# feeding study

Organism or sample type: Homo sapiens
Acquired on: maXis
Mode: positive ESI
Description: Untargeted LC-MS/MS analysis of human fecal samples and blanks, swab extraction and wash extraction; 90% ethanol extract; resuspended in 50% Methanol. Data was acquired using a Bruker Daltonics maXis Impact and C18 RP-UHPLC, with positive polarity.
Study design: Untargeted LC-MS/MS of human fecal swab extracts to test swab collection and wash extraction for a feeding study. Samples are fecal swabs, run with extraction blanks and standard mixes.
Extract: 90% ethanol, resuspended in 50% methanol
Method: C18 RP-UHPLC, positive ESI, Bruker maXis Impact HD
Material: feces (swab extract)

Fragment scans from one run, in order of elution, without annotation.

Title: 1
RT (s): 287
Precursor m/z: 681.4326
[87.0486, 13%]
[89.0645, 57%]
[131.0768, 8%]
[133.0923, 100%]
[134.0952, 8%]
[144.0844, 26%]
[166.0981, 17%]
[177.1207, 55%]
[188.1130, 9%]
[221.1499, 19%]
END

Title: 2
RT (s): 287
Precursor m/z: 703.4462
[87.0487, 9%]
[89.0645, 56%]
[102.0731, 8%]
[133.0925, 100%]
[134.0963, 8%]
[144.0840, 30%]
[166.0981, 24%]
[177.1209, 56%]
[188.1123, 12%]
[221.1497, 17%]
END

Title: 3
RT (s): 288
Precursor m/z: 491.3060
[73.0300, 33%]
[80.0560, 18%]
[87.0456, 17%]
[89.0612, 91%]
[102.0690, 35%]
[124.0823, 29%]
[133.0876, 100%]
[134.0911, 7%]
[146.0956, 8%]
[177.1143, 29%]
END

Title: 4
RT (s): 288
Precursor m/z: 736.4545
[87.0456, 10%]
[89.0612, 50%]
[102.0691, 19%]
[124.0823, 22%]
[131.0718, 7%]
[133.0876, 100%]
[146.0956, 12%]
[155.1010, 15%]
[177.1144, 43%]
[221.1412, 8%]
END

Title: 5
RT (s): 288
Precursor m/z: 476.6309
[73.0300, 38%]
[80.0559, 21%]
[87.0454, 18%]
[89.0613, 98%]
[102.0690, 37%]
[124.0823, 29%]
[133.0875, 100%]
[134.0910, 8%]
[146.0953, 9%]
[177.1144, 29%]
END

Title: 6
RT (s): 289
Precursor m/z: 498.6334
[73.0299, 18%]
[80.0560, 14%]
[89.0612, 82%]
[102.0691, 26%]
[124.0822, 25%]
[133.0876, 100%]
[144.0785, 14%]
[146.0957, 12%]
[177.1143, 46%]
[393.2154, 11%]
END

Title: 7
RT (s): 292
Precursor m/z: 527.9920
[73.0309, 17%]
[80.0569, 13%]
[87.0468, 13%]
[89.0623, 83%]
[102.0704, 29%]
[124.0839, 29%]
[133.0894, 100%]
[144.0805, 16%]
[146.0976, 12%]
[177.1167, 47%]
END

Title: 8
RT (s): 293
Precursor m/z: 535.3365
[73.0309, 22%]
[80.0570, 16%]
[87.0467, 14%]
[89.0624, 73%]
[102.0703, 34%]
[124.0839, 32%]
[133.0894, 100%]
[146.0976, 11%]
[155.1030, 9%]
[177.1167, 32%]
END

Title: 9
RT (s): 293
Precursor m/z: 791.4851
[87.0468, 7%]
[89.0623, 52%]
[131.0735, 8%]
[133.0894, 100%]
[144.0806, 35%]
[166.0942, 31%]
[177.1166, 60%]
[188.1084, 18%]
[210.1220, 7%]
[221.1441, 19%]
END

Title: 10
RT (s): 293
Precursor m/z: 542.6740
[73.0318, 14%]
[80.0578, 12%]
[89.0633, 80%]
[102.0714, 26%]
[124.0852, 28%]
[133.0908, 100%]
[144.0821, 18%]
[146.0992, 13%]
[177.1186, 48%]
[221.1466, 12%]
END

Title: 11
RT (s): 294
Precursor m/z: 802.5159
[87.0476, 11%]
[89.0633, 46%]
[102.0714, 17%]
[124.0853, 21%]
[131.0749, 7%]
[133.0908, 100%]
[146.0991, 12%]
[155.1047, 13%]
[177.1186, 46%]
[221.1464, 10%]
END

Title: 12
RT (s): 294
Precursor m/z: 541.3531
[73.0317, 15%]
[80.0579, 12%]
[87.0478, 12%]
[89.0633, 75%]
[102.0715, 27%]
[124.0853, 25%]
[133.0908, 100%]
[144.0824, 15%]
[146.0991, 14%]
[177.1187, 47%]
END

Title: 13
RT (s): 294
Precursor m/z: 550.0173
[73.0317, 20%]
[80.0579, 16%]
[87.0477, 13%]
[89.0633, 71%]
[102.0714, 35%]
[124.0853, 32%]
[133.0908, 100%]
[146.0991, 11%]
[155.1048, 9%]
[177.1186, 32%]
END

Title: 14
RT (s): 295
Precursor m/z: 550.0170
[73.0310, 25%]
[80.0571, 18%]
[87.0467, 16%]
[89.0624, 81%]
[102.0704, 36%]
[124.0840, 31%]
[133.0894, 100%]
[146.0977, 10%]
[155.1033, 9%]
[177.1169, 30%]
END

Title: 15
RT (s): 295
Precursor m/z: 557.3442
[73.0308, 13%]
[87.0468, 11%]
[89.0624, 72%]
[102.0704, 24%]
[124.0840, 28%]
[133.0895, 100%]
[144.0806, 19%]
[146.0975, 12%]
[177.1169, 49%]
[221.1442, 12%]
END

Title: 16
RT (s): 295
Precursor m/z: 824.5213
[87.0468, 12%]
[89.0624, 46%]
[102.0705, 16%]
[124.0839, 21%]
[131.0740, 8%]
[133.0894, 100%]
[146.0976, 12%]
[155.1031, 16%]
[177.1168, 48%]
[221.1441, 11%]
END

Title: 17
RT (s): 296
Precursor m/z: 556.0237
[73.0311, 13%]
[80.0570, 13%]
[87.0467, 12%]
[89.0624, 74%]
[102.0705, 27%]
[124.0841, 28%]
[133.0895, 100%]
[144.0807, 19%]
[146.0976, 14%]
[177.1170, 51%]
END

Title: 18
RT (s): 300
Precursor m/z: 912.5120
[87.0420, 12%]
[89.0575, 47%]
[102.0647, 12%]
[124.0770, 16%]
[133.0819, 100%]
[146.0895, 12%]
[155.0949, 12%]
[175.0912, 9%]
[177.1069, 53%]
[221.1319, 16%]
END

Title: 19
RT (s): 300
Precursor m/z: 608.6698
[73.0249, 15%]
[80.0505, 15%]
[87.0396, 13%]
[89.0551, 69%]
[102.0621, 34%]
[124.0737, 33%]
[133.0784, 100%]
[146.0855, 12%]
[155.0904, 11%]
[177.1021, 35%]
END

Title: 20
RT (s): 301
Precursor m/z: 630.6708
[87.0395, 10%]
[89.0551, 64%]
[102.0621, 22%]
[124.0738, 24%]
[133.0785, 100%]
[144.0689, 25%]
[146.0855, 15%]
[166.0805, 14%]
[177.1023, 52%]
[221.1260, 14%]
END

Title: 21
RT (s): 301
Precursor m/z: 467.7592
[73.0249, 45%]
[80.0504, 22%]
[87.0396, 18%]
[89.0550, 100%]
[102.0621, 39%]
[124.0738, 28%]
[133.0784, 94%]
[134.0818, 6%]
[146.0857, 7%]
[177.1021, 28%]
END

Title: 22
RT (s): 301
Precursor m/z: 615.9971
[87.0395, 13%]
[89.0550, 68%]
[102.0619, 25%]
[124.0737, 26%]
[133.0785, 100%]
[144.0688, 22%]
[146.0857, 15%]
[166.0808, 12%]
[177.1021, 49%]
[221.1262, 12%]
END

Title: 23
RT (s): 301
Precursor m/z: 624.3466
[73.0250, 14%]
[80.0504, 15%]
[87.0397, 14%]
[89.0551, 65%]
[102.0620, 34%]
[124.0738, 32%]
[133.0785, 100%]
[146.0856, 13%]
[155.0903, 13%]
[177.1022, 37%]
END

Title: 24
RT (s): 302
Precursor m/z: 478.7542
[73.0231, 43%]
[80.0486, 21%]
[87.0376, 20%]
[89.0530, 100%]
[102.0597, 40%]
[124.0707, 30%]
[133.0752, 97%]
[134.0786, 6%]
[146.0821, 7%]
[177.0979, 29%]
END

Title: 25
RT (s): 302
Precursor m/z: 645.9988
[87.0374, 11%]
[89.0529, 62%]
[102.0596, 21%]
[124.0708, 24%]
[133.0754, 100%]
[144.0655, 21%]
[146.0822, 14%]
[166.0768, 13%]
[177.0982, 51%]
[221.1206, 13%]
END

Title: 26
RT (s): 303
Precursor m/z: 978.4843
[89.0529, 18%]
[124.0707, 5%]
[133.0754, 43%]
[155.0864, 5%]
[177.0977, 23%]
[221.1207, 7%]
[975.4724, 6%]
[975.9872, 9%]
[976.4951, 6%]
[978.4819, 100%]
END

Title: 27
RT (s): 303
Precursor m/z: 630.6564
[87.0379, 11%]
[89.0528, 64%]
[102.0597, 24%]
[124.0704, 27%]
[133.0752, 100%]
[144.0655, 26%]
[146.0820, 15%]
[166.0765, 18%]
[177.0978, 54%]
[221.1203, 12%]
END

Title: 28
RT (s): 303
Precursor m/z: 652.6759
[73.0230, 12%]
[80.0483, 13%]
[87.0373, 13%]
[89.0526, 65%]
[102.0593, 32%]
[124.0704, 32%]
[133.0749, 100%]
[146.0817, 14%]
[155.0862, 12%]
[177.0975, 36%]
END

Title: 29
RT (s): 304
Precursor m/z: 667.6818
[73.0229, 11%]
[80.0484, 11%]
[87.0372, 12%]
[89.0527, 57%]
[102.0593, 28%]
[124.0704, 30%]
[133.0749, 100%]
[146.0818, 15%]
[155.0862, 13%]
[177.0975, 43%]
END

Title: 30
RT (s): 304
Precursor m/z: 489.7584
[73.0230, 40%]
[80.0482, 21%]
[87.0371, 19%]
[89.0527, 99%]
[102.0593, 41%]
[124.0706, 32%]
[133.0749, 100%]
[134.0777, 6%]
[146.0813, 10%]
[177.0974, 33%]
END

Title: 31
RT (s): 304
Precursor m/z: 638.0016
[73.0229, 12%]
[80.0482, 12%]
[87.0370, 14%]
[89.0527, 58%]
[102.0592, 31%]
[124.0703, 32%]
[133.0748, 100%]
[146.0817, 13%]
[155.0860, 11%]
[177.0974, 35%]
END

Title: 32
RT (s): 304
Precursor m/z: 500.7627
[73.0230, 36%]
[80.0482, 23%]
[87.0372, 19%]
[89.0526, 96%]
[102.0593, 39%]
[124.0704, 34%]
[133.0749, 100%]
[134.0783, 7%]
[146.0817, 11%]
[177.0974, 31%]
END

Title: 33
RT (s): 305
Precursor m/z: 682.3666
[73.0238, 11%]
[80.0495, 11%]
[87.0385, 13%]
[89.0538, 61%]
[102.0606, 27%]
[124.0720, 29%]
[133.0766, 100%]
[146.0836, 14%]
[155.0880, 12%]
[177.0996, 39%]
END

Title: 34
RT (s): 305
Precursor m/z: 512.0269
[73.0239, 36%]
[80.0494, 20%]
[87.0384, 19%]
[89.0538, 92%]
[102.0606, 40%]
[124.0720, 31%]
[133.0766, 100%]
[134.0799, 7%]
[146.0834, 10%]
[177.0997, 35%]
END

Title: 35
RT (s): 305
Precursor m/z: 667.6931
[73.0238, 11%]
[80.0492, 12%]
[87.0381, 11%]
[89.0538, 62%]
[102.0607, 29%]
[124.0719, 29%]
[133.0766, 100%]
[146.0836, 15%]
[155.0881, 11%]
[177.0999, 39%]
END

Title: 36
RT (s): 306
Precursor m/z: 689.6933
[87.0381, 11%]
[89.0538, 60%]
[102.0605, 20%]
[124.0719, 24%]
[133.0766, 100%]
[144.0668, 26%]
[146.0836, 14%]
[166.0788, 18%]
[177.0997, 56%]
[221.1230, 17%]
END

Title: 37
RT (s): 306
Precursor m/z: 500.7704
[73.0239, 35%]
[80.0496, 21%]
[87.0385, 19%]
[89.0539, 81%]
[102.0605, 38%]
[124.0720, 32%]
[131.0606, 7%]
[133.0766, 100%]
[146.0833, 10%]
[177.0997, 37%]
END

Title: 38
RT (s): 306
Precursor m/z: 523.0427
[73.0253, 36%]
[80.0509, 20%]
[87.0398, 19%]
[89.0555, 95%]
[102.0625, 38%]
[124.0741, 34%]
[133.0791, 100%]
[146.0865, 11%]
[155.0906, 6%]
[177.1032, 33%]
END

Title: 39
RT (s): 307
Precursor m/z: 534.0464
[73.0252, 30%]
[80.0509, 19%]
[87.0401, 15%]
[89.0555, 84%]
[102.0625, 37%]
[124.0743, 32%]
[133.0791, 100%]
[134.0825, 7%]
[146.0862, 11%]
[177.1030, 35%]
END

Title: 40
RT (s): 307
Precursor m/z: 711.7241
[80.0509, 10%]
[87.0398, 13%]
[89.0554, 56%]
[102.0625, 24%]
[124.0741, 30%]
[133.0791, 100%]
[146.0862, 13%]
[155.0911, 14%]
[177.1031, 43%]
[221.1269, 10%]
END

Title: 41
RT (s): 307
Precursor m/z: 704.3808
[89.0554, 58%]
[102.0625, 16%]
[124.0744, 26%]
[133.0790, 100%]
[144.0694, 24%]
[146.0861, 13%]
[166.0816, 21%]
[177.1030, 55%]
[221.1273, 15%]
[702.3558, 12%]
END

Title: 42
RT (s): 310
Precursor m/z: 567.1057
[73.0305, 25%]
[80.0565, 17%]
[87.0461, 17%]
[89.0618, 78%]
[102.0697, 35%]
[124.0832, 33%]
[133.0885, 100%]
[146.0966, 13%]
[155.1020, 8%]
[177.1156, 35%]
END

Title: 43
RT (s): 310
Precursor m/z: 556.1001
[73.0304, 26%]
[80.0564, 19%]
[87.0460, 15%]
[89.0618, 80%]
[102.0697, 38%]
[124.0830, 34%]
[133.0885, 100%]
[146.0966, 13%]
[155.1019, 7%]
[177.1155, 36%]
END

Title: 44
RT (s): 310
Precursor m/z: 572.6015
[73.0306, 17%]
[80.0565, 14%]
[87.0460, 13%]
[89.0619, 76%]
[102.0697, 33%]
[124.0830, 32%]
[133.0885, 100%]
[144.0795, 16%]
[146.0966, 17%]
[177.1156, 44%]
END

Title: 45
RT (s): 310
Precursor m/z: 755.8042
[87.0460, 11%]
[89.0617, 53%]
[102.0697, 24%]
[124.0831, 28%]
[133.0884, 100%]
[146.0966, 14%]
[155.1019, 15%]
[166.0932, 11%]
[177.1156, 45%]
[221.1426, 10%]
END

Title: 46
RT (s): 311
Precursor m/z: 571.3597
[73.0303, 19%]
[80.0564, 15%]
[87.0461, 14%]
[89.0618, 72%]
[102.0696, 34%]
[124.0830, 33%]
[133.0885, 100%]
[144.0798, 14%]
[146.0965, 15%]
[177.1155, 45%]
END

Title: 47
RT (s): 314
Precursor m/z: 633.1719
[73.0336, 16%]
[80.0600, 13%]
[87.0500, 13%]
[89.0656, 63%]
[102.0742, 32%]
[124.0885, 35%]
[133.0942, 100%]
[146.1029, 17%]
[155.1087, 11%]
[177.1233, 43%]
END

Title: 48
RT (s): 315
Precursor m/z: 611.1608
[73.0337, 19%]
[80.0600, 18%]
[87.0500, 16%]
[89.0656, 76%]
[102.0741, 40%]
[124.0883, 36%]
[133.0943, 100%]
[146.1029, 16%]
[166.0976, 14%]
[177.1233, 41%]
END

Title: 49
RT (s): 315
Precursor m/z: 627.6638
[73.0336, 15%]
[80.0601, 14%]
[87.0499, 13%]
[89.0657, 67%]
[102.0742, 31%]
[124.0885, 34%]
[133.0942, 100%]
[144.0861, 15%]
[146.1028, 18%]
[177.1233, 45%]
END

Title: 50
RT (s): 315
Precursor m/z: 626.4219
[73.0335, 14%]
[80.0603, 14%]
[87.0500, 14%]
[89.0657, 66%]
[102.0742, 32%]
[124.0884, 36%]
[133.0943, 100%]
[144.0859, 15%]
[146.1030, 19%]
[177.1234, 47%]
END

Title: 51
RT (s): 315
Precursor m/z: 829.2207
[87.0496, 12%]
[89.0657, 52%]
[102.0742, 23%]
[124.0882, 30%]
[133.0943, 100%]
[144.0858, 11%]
[146.1034, 17%]
[155.1083, 15%]
[177.1233, 50%]
[221.1522, 11%]
END

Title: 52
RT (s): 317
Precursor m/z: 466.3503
[158.0924, 22%]
[199.1628, 21%]
[209.1477, 31%]
[213.1794, 24%]
[227.1598, 31%]
[319.2658, 44%]
[337.2775, 85%]
[338.2807, 25%]
[412.3151, 100%]
[413.3186, 30%]
END

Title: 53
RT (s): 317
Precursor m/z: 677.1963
[73.0328, 14%]
[80.0592, 13%]
[87.0489, 15%]
[89.0647, 63%]
[102.0730, 33%]
[124.0872, 35%]
[133.0929, 100%]
[146.1013, 19%]
[155.1071, 13%]
[177.1213, 42%]
END

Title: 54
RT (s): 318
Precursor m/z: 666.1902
[73.0328, 16%]
[80.0591, 16%]
[87.0490, 15%]
[89.0647, 63%]
[102.0732, 36%]
[124.0870, 37%]
[133.0929, 100%]
[146.1014, 17%]
[155.1071, 13%]
[177.1213, 40%]
END

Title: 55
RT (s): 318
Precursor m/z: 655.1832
[73.0327, 16%]
[80.0592, 17%]
[87.0491, 15%]
[89.0647, 62%]
[102.0731, 37%]
[124.0871, 38%]
[133.0929, 100%]
[146.1010, 17%]
[155.1071, 11%]
[177.1214, 38%]
END

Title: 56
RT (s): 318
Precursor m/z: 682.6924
[73.0329, 13%]
[80.0592, 14%]
[87.0489, 14%]
[89.0647, 65%]
[102.0730, 34%]
[124.0871, 35%]
[133.0928, 100%]
[144.0844, 12%]
[146.1012, 19%]
[177.1213, 47%]
END

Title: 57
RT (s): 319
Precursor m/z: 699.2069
[73.0323, 13%]
[80.0586, 13%]
[87.0484, 14%]
[89.0641, 59%]
[102.0724, 33%]
[124.0864, 36%]
[133.0919, 100%]
[146.1004, 19%]
[155.1061, 14%]
[177.1201, 40%]
END

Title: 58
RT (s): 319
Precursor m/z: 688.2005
[73.0323, 13%]
[80.0586, 14%]
[87.0483, 15%]
[89.0640, 61%]
[102.0724, 35%]
[124.0863, 38%]
[133.0919, 100%]
[146.1003, 19%]
[155.1061, 14%]
[177.1201, 40%]
END

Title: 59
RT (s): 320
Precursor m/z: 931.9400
[87.0484, 13%]
[89.0640, 47%]
[102.0723, 19%]
[124.0862, 26%]
[131.0761, 10%]
[133.0920, 100%]
[146.1004, 18%]
[155.1060, 15%]
[177.1202, 53%]
[221.1484, 13%]
END

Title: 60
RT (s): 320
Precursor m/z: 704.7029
[73.0323, 16%]
[80.0586, 15%]
[87.0482, 16%]
[89.0641, 69%]
[102.0724, 36%]
[124.0864, 37%]
[133.0919, 100%]
[146.1006, 20%]
[155.1059, 11%]
[177.1202, 41%]
END
